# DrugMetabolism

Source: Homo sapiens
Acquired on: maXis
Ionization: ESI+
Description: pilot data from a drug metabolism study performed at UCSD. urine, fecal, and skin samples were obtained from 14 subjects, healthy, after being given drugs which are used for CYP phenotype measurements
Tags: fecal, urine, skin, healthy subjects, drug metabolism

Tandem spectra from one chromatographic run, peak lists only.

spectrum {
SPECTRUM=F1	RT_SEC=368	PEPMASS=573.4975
#mz | intensity
96.921 | 5.6
162.900 | 4.8
174.999 | 5.3
175.092 | 3.6
269.147 | 3.9
347.990 | 3.7
372.686 | 4.2
374.300 | 3.1
374.796 | 2.8
374.997 | 4.2
381.284 | 4.8
387.207 | 3.6
397.039 | 6.5
404.891 | 4.8
480.326 | 2.7
492.961 | 3.6
518.425 | 2.7
526.012 | 4.5
530.302 | 4.3
537.415 | 3.1
539.761 | 3.3
550.935 | 3.6
553.966 | 2.7
559.374 | 3.3
570.563 | 8.9
571.111 | 3.4
571.246 | 3.1
573.502 | 100.0
}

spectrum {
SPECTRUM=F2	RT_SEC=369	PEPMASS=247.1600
#mz | intensity
80.946 | 6.8
107.966 | 6.1
124.085 | 100.0
125.053 | 3.4
125.088 | 12.2
148.092 | 4.7
165.125 | 3.5
189.063 | 4.3
189.105 | 5.1
}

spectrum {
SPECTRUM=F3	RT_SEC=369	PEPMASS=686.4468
#mz | intensity
191.005 | 15.6
207.114 | 26.6
218.917 | 14.3
267.006 | 18.8
279.077 | 11.0
299.066 | 19.5
338.054 | 10.4
343.775 | 19.5
356.069 | 28.6
368.205 | 16.9
389.070 | 18.8
401.151 | 15.6
407.872 | 11.7
409.212 | 11.0
421.139 | 22.7
427.311 | 11.7
427.774 | 16.2
441.253 | 19.5
513.366 | 16.9
554.270 | 17.5
559.492 | 14.3
560.434 | 11.0
560.527 | 21.4
587.274 | 10.4
589.410 | 13.6
619.445 | 20.1
623.572 | 14.3
634.354 | 18.2
639.970 | 19.5
641.044 | 29.9
645.634 | 20.1
649.977 | 14.9
652.346 | 10.4
683.211 | 13.0
683.554 | 14.9
686.441 | 100.0
}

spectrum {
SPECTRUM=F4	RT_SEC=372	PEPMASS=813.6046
#mz | intensity
146.979 | 5.6
184.072 | 100.0
185.077 | 4.8
186.077 | 3.2
604.545 | 4.2
626.520 | 7.4
627.523 | 6.1
749.505 | 3.6
750.511 | 9.2
751.525 | 3.5
809.588 | 39.8
810.598 | 32.9
811.608 | 12.5
}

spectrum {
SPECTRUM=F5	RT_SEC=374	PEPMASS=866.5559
#mz | intensity
146.983 | 11.2
184.070 | 7.4
185.015 | 4.5
212.103 | 5.6
258.140 | 4.9
353.184 | 8.5
355.776 | 4.3
395.079 | 6.7
400.827 | 3.8
409.313 | 4.5
409.862 | 4.5
505.330 | 6.7
589.551 | 8.1
602.503 | 11.4
603.537 | 5.2
620.534 | 7.6
625.521 | 7.6
630.532 | 3.8
667.579 | 4.0
749.489 | 17.3
749.519 | 19.7
750.506 | 8.5
757.557 | 4.7
782.554 | 5.8
808.584 | 100.0
809.415 | 8.7
809.503 | 7.2
809.586 | 38.1
810.114 | 4.5
810.592 | 13.2
840.134 | 10.3
846.111 | 6.7
863.597 | 4.7
863.648 | 4.3
864.747 | 8.3
866.545 | 75.3
}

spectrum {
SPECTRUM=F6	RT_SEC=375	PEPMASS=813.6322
#mz | intensity
86.099 | 3.5
146.985 | 4.7
184.072 | 100.0
185.076 | 3.1
626.527 | 7.5
750.515 | 3.8
751.502 | 3.2
809.589 | 41.6
810.591 | 38.4
811.603 | 14.7
}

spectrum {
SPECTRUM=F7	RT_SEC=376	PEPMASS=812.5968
#mz | intensity
146.980 | 23.6
147.981 | 3.6
184.072 | 100.0
185.074 | 10.8
465.260 | 3.3
466.248 | 4.7
603.540 | 13.4
604.533 | 10.3
605.539 | 3.8
625.520 | 21.2
626.519 | 13.0
627.518 | 3.5
633.517 | 3.3
749.512 | 24.7
750.512 | 23.6
751.511 | 3.3
782.519 | 3.1
808.581 | 70.4
809.587 | 80.8
810.593 | 31.4
812.608 | 23.7
}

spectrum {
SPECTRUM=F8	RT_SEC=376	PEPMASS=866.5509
#mz | intensity
80.947 | 9.5
184.071 | 9.8
201.073 | 7.1
209.016 | 9.2
222.956 | 9.8
253.100 | 7.1
303.687 | 13.6
336.830 | 7.1
360.074 | 8.3
388.316 | 7.1
395.205 | 7.7
402.725 | 7.4
526.741 | 10.9
540.368 | 8.3
575.305 | 8.6
588.562 | 8.3
589.521 | 10.1
594.977 | 8.6
623.485 | 7.7
625.515 | 10.7
627.525 | 11.5
627.787 | 9.2
640.532 | 11.2
724.514 | 8.3
749.144 | 9.2
749.515 | 37.6
750.411 | 9.2
750.499 | 27.8
783.586 | 10.1
802.388 | 9.8
808.584 | 100.0
809.574 | 52.3
810.589 | 34.0
811.610 | 7.4
864.563 | 7.7
866.541 | 70.4
}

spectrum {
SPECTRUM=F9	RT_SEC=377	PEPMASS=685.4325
#mz | intensity
167.922 | 3.6
189.158 | 3.0
197.073 | 5.0
225.038 | 3.6
264.120 | 3.5
301.069 | 4.4
305.131 | 3.6
329.229 | 5.0
349.163 | 4.9
355.074 | 3.8
373.766 | 2.9
380.921 | 2.9
386.176 | 3.8
394.771 | 5.2
429.076 | 5.5
447.125 | 4.0
455.364 | 5.3
462.834 | 4.7
483.193 | 3.0
503.051 | 5.3
513.381 | 4.0
515.660 | 2.7
526.011 | 2.9
562.644 | 4.6
591.203 | 6.5
612.622 | 4.6
621.536 | 5.0
622.035 | 3.8
628.610 | 4.3
628.843 | 4.6
641.276 | 3.0
645.367 | 5.6
671.165 | 3.8
682.725 | 4.4
683.444 | 4.4
685.441 | 100.0
}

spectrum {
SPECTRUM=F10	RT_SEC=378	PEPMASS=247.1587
#mz | intensity
80.947 | 5.2
124.086 | 100.0
125.087 | 10.6
148.085 | 11.8
176.995 | 5.7
181.978 | 4.2
189.115 | 9.4
228.227 | 4.0
247.160 | 5.5
}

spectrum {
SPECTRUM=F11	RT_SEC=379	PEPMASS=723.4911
#mz | intensity
342.913 | 4.5
406.296 | 3.4
442.241 | 3.2
607.318 | 3.1
607.395 | 6.9
608.386 | 3.9
663.460 | 10.1
664.463 | 6.2
665.450 | 5.1
685.438 | 100.0
686.438 | 23.0
687.036 | 4.3
687.452 | 5.5
}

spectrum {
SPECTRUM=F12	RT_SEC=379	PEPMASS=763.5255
#mz | intensity
184.072 | 100.0
185.074 | 8.5
760.587 | 23.5
761.586 | 19.8
}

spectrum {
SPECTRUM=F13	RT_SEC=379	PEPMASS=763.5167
#mz | intensity
101.070 | 8.0
184.072 | 100.0
185.076 | 9.0
760.586 | 39.7
761.589 | 17.9
}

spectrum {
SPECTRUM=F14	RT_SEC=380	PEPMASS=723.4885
#mz | intensity
184.885 | 4.4
495.263 | 4.1
551.331 | 13.2
552.325 | 3.1
607.397 | 3.9
608.401 | 5.3
657.989 | 3.1
663.458 | 10.3
664.455 | 5.2
685.359 | 3.4
685.434 | 100.0
686.445 | 29.1
}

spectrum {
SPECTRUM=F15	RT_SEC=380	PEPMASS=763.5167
#mz | intensity
101.070 | 11.8
184.072 | 100.0
185.071 | 6.6
760.587 | 32.0
761.591 | 27.1
}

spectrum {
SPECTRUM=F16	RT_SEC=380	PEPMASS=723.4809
#mz | intensity
383.149 | 3.1
495.272 | 6.0
551.323 | 11.1
607.390 | 6.8
608.402 | 4.1
663.453 | 28.0
664.463 | 12.1
685.434 | 100.0
686.445 | 30.2
687.442 | 5.1
}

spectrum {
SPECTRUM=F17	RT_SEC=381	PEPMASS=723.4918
#mz | intensity
495.258 | 5.2
551.325 | 8.0
552.329 | 4.3
607.391 | 13.6
663.456 | 18.1
664.460 | 12.5
665.464 | 3.6
685.435 | 100.0
686.440 | 32.1
687.440 | 5.2
}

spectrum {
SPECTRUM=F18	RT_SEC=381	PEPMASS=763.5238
#mz | intensity
101.070 | 15.6
184.072 | 100.0
185.071 | 5.3
760.586 | 39.4
761.588 | 25.9
}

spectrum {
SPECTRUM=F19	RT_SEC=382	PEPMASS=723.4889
#mz | intensity
439.198 | 5.2
495.265 | 11.4
551.333 | 10.0
552.330 | 3.2
607.395 | 6.2
608.395 | 5.0
663.456 | 18.6
664.459 | 5.7
665.489 | 3.2
685.350 | 3.5
685.436 | 100.0
686.440 | 35.8
687.441 | 3.9
}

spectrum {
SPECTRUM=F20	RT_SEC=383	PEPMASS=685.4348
#mz | intensity
685.306 | 0.6
685.434 | 100.0
}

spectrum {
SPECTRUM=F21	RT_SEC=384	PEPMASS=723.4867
#mz | intensity
383.139 | 3.2
495.270 | 6.8
551.326 | 7.2
607.395 | 5.7
663.451 | 24.0
664.462 | 11.8
685.436 | 100.0
686.439 | 36.3
687.436 | 3.1
}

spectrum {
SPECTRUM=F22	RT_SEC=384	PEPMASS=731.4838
#mz | intensity
123.117 | 6.7
177.162 | 6.0
178.119 | 6.0
184.074 | 58.1
217.105 | 11.1
240.059 | 7.6
244.964 | 9.4
254.826 | 6.9
286.976 | 5.1
339.169 | 6.9
339.288 | 32.5
340.296 | 7.4
371.825 | 5.3
388.173 | 5.1
397.007 | 6.5
401.100 | 6.7
406.726 | 7.8
442.980 | 5.1
507.383 | 8.3
545.690 | 5.1
553.694 | 7.6
555.105 | 5.1
589.534 | 5.1
608.384 | 6.7
616.117 | 7.1
618.914 | 7.6
629.055 | 5.5
648.993 | 5.5
685.445 | 5.3
686.443 | 46.3
687.450 | 100.0
688.451 | 9.2
689.440 | 5.8
694.155 | 7.1
718.205 | 8.1
729.086 | 5.3
}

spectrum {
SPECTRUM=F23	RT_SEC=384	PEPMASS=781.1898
#mz | intensity
184.072 | 100.0
356.066 | 3.1
781.190 | 19.7
}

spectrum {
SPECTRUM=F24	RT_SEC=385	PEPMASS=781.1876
#mz | intensity
184.072 | 100.0
185.073 | 4.9
223.065 | 3.6
299.058 | 3.4
301.056 | 3.2
355.066 | 10.5
360.027 | 3.5
371.101 | 11.4
372.103 | 4.5
373.099 | 9.2
430.088 | 3.5
445.119 | 3.8
446.125 | 3.1
447.125 | 3.6
781.189 | 81.3
}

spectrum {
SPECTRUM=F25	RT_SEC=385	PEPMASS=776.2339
#mz | intensity
110.074 | 6.1
167.049 | 6.7
184.077 | 6.6
223.062 | 25.3
224.058 | 9.9
225.045 | 12.6
266.998 | 11.3
268.986 | 6.2
281.053 | 22.0
282.049 | 5.5
283.039 | 5.9
285.010 | 12.0
297.084 | 21.5
298.091 | 9.5
299.059 | 36.3
300.057 | 11.3
341.025 | 8.3
355.070 | 100.0
356.070 | 24.8
357.078 | 15.6
358.058 | 7.4
359.029 | 14.2
360.030 | 8.5
371.101 | 63.2
372.104 | 19.7
373.103 | 11.1
417.025 | 5.5
429.086 | 24.2
430.084 | 13.1
431.073 | 10.2
445.119 | 27.1
446.119 | 19.3
447.119 | 13.9
503.106 | 18.2
774.590 | 9.5
776.243 | 12.7
}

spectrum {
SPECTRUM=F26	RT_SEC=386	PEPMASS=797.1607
#mz | intensity
137.106 | 7.9
146.974 | 13.1
172.014 | 11.1
184.069 | 100.0
185.069 | 17.1
204.055 | 9.8
280.265 | 10.2
356.829 | 8.9
359.029 | 6.9
383.302 | 7.2
439.043 | 6.9
460.895 | 9.5
482.362 | 12.1
490.269 | 9.2
505.135 | 9.5
526.319 | 10.2
538.569 | 8.2
561.479 | 6.9
599.499 | 8.9
604.540 | 9.2
627.670 | 6.9
651.030 | 10.5
652.567 | 8.5
686.467 | 9.8
734.518 | 8.2
737.465 | 8.5
743.665 | 8.9
779.821 | 8.9
782.604 | 6.9
786.645 | 19.7
787.634 | 15.1
793.602 | 13.4
794.617 | 51.5
795.599 | 20.7
795.626 | 18.7
797.161 | 27.2
}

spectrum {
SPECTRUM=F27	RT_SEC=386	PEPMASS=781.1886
#mz | intensity
184.072 | 100.0
223.068 | 4.0
355.076 | 3.8
356.070 | 5.5
357.066 | 4.2
372.100 | 6.9
373.099 | 5.8
431.085 | 3.5
446.117 | 4.3
599.505 | 4.2
723.496 | 4.4
781.186 | 67.8
}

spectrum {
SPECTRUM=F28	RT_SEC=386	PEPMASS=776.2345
#mz | intensity
149.042 | 7.9
167.051 | 8.9
184.071 | 12.8
223.067 | 27.6
223.141 | 10.5
225.044 | 12.2
281.048 | 22.3
285.005 | 9.3
298.080 | 11.6
299.066 | 20.1
341.014 | 10.1
344.893 | 8.7
354.958 | 8.3
355.069 | 86.4
356.066 | 22.7
357.069 | 21.7
358.065 | 13.6
359.031 | 22.9
360.031 | 12.6
361.267 | 8.7
371.099 | 100.0
372.101 | 39.6
373.100 | 19.7
389.120 | 8.7
415.038 | 12.2
429.088 | 41.0
430.091 | 15.8
431.086 | 18.5
444.092 | 7.9
445.118 | 47.9
446.119 | 10.5
447.118 | 13.0
503.103 | 19.9
519.139 | 10.3
521.137 | 8.7
741.192 | 9.5
}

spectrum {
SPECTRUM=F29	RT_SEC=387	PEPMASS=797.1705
#mz | intensity
146.980 | 8.7
180.897 | 6.7
184.071 | 100.0
239.100 | 11.6
242.942 | 6.1
257.950 | 11.0
258.811 | 12.5
265.289 | 10.2
269.844 | 9.9
305.107 | 9.6
391.773 | 7.3
393.173 | 5.8
415.710 | 6.1
420.289 | 6.7
431.118 | 27.0
451.956 | 7.8
457.722 | 8.7
460.701 | 6.4
480.333 | 6.4
488.916 | 10.5
512.774 | 5.8
562.781 | 9.3
601.498 | 7.6
638.116 | 8.4
649.926 | 6.7
663.431 | 9.0
681.542 | 6.4
685.422 | 12.8
707.546 | 6.7
771.906 | 7.6
794.021 | 7.0
794.582 | 28.2
794.626 | 24.4
795.020 | 9.6
795.604 | 15.4
797.164 | 21.8
}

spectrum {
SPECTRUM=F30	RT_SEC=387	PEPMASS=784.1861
#mz | intensity
184.072 | 100.0
185.074 | 5.3
782.192 | 3.5
782.570 | 4.6
}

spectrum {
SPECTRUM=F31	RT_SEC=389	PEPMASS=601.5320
#mz | intensity
90.974 | 7.0
184.884 | 6.8
214.029 | 12.4
232.956 | 8.0
234.862 | 4.0
249.948 | 8.5
284.803 | 4.0
297.080 | 7.7
304.962 | 5.2
312.861 | 4.7
317.110 | 5.9
327.178 | 8.5
327.235 | 4.9
337.171 | 6.6
339.162 | 4.9
397.756 | 10.6
399.128 | 5.2
436.283 | 5.2
447.253 | 4.5
466.792 | 5.2
474.287 | 4.2
474.366 | 6.8
498.878 | 5.4
526.884 | 7.0
537.887 | 5.9
543.432 | 6.8
555.948 | 7.5
557.504 | 6.1
582.279 | 4.9
582.789 | 7.7
585.603 | 4.2
598.419 | 3.8
599.420 | 11.7
599.517 | 4.7
601.530 | 100.0
}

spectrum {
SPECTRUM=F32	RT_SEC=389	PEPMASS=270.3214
#mz | intensity
83.022 | 68.4
202.028 | 57.9
220.185 | 100.0
}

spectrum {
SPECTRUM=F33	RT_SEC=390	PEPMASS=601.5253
#mz | intensity
82.947 | 8.5
179.081 | 6.8
180.984 | 8.2
193.018 | 13.1
207.105 | 6.6
210.986 | 6.8
227.126 | 8.5
235.170 | 7.4
256.822 | 6.0
260.816 | 8.2
266.787 | 8.7
281.292 | 8.2
286.812 | 5.2
296.152 | 5.7
337.165 | 5.7
358.995 | 5.7
365.191 | 7.4
384.352 | 8.2
423.925 | 7.1
430.673 | 7.6
430.994 | 7.9
444.839 | 7.1
451.273 | 4.4
483.386 | 4.6
486.730 | 6.8
504.953 | 8.5
515.231 | 10.9
517.380 | 6.8
582.039 | 8.7
598.395 | 7.1
599.364 | 7.4
599.432 | 4.9
599.482 | 17.2
599.547 | 10.7
601.526 | 100.0
}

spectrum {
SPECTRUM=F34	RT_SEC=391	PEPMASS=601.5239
#mz | intensity
179.000 | 12.6
182.085 | 10.5
183.996 | 9.0
245.987 | 9.6
296.878 | 9.6
323.144 | 12.0
333.164 | 6.0
336.975 | 11.4
341.796 | 10.2
399.748 | 5.1
412.755 | 6.9
431.773 | 6.9
435.233 | 6.6
473.927 | 10.8
501.256 | 6.0
562.983 | 8.4
597.815 | 6.6
601.529 | 100.0
}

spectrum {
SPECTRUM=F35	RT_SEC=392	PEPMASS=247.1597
#mz | intensity
80.949 | 3.3
124.085 | 100.0
125.093 | 18.1
148.086 | 6.4
149.081 | 6.5
165.117 | 3.2
206.138 | 10.2
}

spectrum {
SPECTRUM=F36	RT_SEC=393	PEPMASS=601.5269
#mz | intensity
86.097 | 4.1
179.003 | 6.6
198.987 | 4.7
249.080 | 6.2
263.949 | 6.0
267.122 | 4.9
294.320 | 6.2
388.983 | 4.5
401.166 | 3.3
404.757 | 4.3
419.851 | 5.8
431.220 | 5.8
433.000 | 4.1
458.093 | 4.5
486.351 | 3.7
486.723 | 3.7
518.910 | 4.7
525.569 | 4.9
545.437 | 5.3
548.141 | 3.7
557.416 | 3.5
560.373 | 6.4
588.603 | 4.5
599.005 | 3.9
599.455 | 3.3
599.524 | 4.1
601.524 | 100.0
}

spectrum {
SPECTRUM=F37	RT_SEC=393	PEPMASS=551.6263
#mz | intensity
125.104 | 8.3
135.080 | 5.7
206.893 | 5.2
237.099 | 6.4
278.251 | 4.5
295.279 | 8.1
298.346 | 5.5
310.896 | 7.1
314.188 | 10.0
353.965 | 9.0
358.163 | 6.0
378.985 | 7.6
379.208 | 5.0
495.307 | 3.8
516.375 | 6.9
527.111 | 5.2
536.320 | 8.1
543.388 | 6.9
548.535 | 4.5
548.597 | 5.0
549.258 | 4.8
549.347 | 3.8
549.619 | 5.2
549.822 | 8.6
551.630 | 100.0
}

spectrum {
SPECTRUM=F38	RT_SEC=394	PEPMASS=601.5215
#mz | intensity
146.911 | 9.8
175.026 | 7.1
180.995 | 5.1
184.073 | 4.4
190.907 | 5.4
190.972 | 6.4
194.997 | 7.4
198.860 | 4.4
206.893 | 6.9
256.823 | 7.1
263.046 | 7.1
289.141 | 5.1
313.294 | 9.8
319.259 | 3.9
341.974 | 6.6
350.920 | 4.7
353.159 | 4.9
398.208 | 8.1
402.736 | 5.9
411.252 | 6.1
437.194 | 19.8
438.199 | 7.1
440.805 | 7.4
449.302 | 8.8
450.798 | 5.6
460.190 | 6.4
478.107 | 4.4
515.265 | 13.2
566.935 | 6.9
584.464 | 7.6
588.603 | 4.4
592.417 | 4.9
598.014 | 6.4
599.513 | 8.1
599.552 | 13.0
601.529 | 100.0
}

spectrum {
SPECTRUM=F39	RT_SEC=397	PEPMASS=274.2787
#mz | intensity
82.942 | 68.3
118.971 | 97.6
132.994 | 80.5
246.843 | 100.0
}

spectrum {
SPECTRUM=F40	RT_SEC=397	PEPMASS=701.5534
#mz | intensity
136.045 | 28.8
148.032 | 33.9
152.997 | 25.4
172.959 | 28.0
194.088 | 38.1
207.029 | 22.0
216.923 | 33.9
248.906 | 22.9
254.821 | 28.8
269.864 | 36.4
298.087 | 20.3
312.829 | 25.4
326.953 | 20.3
335.204 | 27.1
345.883 | 22.9
374.746 | 22.0
378.149 | 22.0
414.741 | 25.4
449.186 | 22.9
512.270 | 23.7
530.767 | 22.0
533.242 | 22.0
559.508 | 31.3
561.527 | 33.1
585.047 | 32.2
644.021 | 63.5
658.982 | 28.8
662.987 | 23.7
669.745 | 23.7
680.982 | 22.0
688.514 | 21.2
698.479 | 27.1
699.468 | 25.4
699.563 | 32.2
699.643 | 24.6
701.559 | 100.0
}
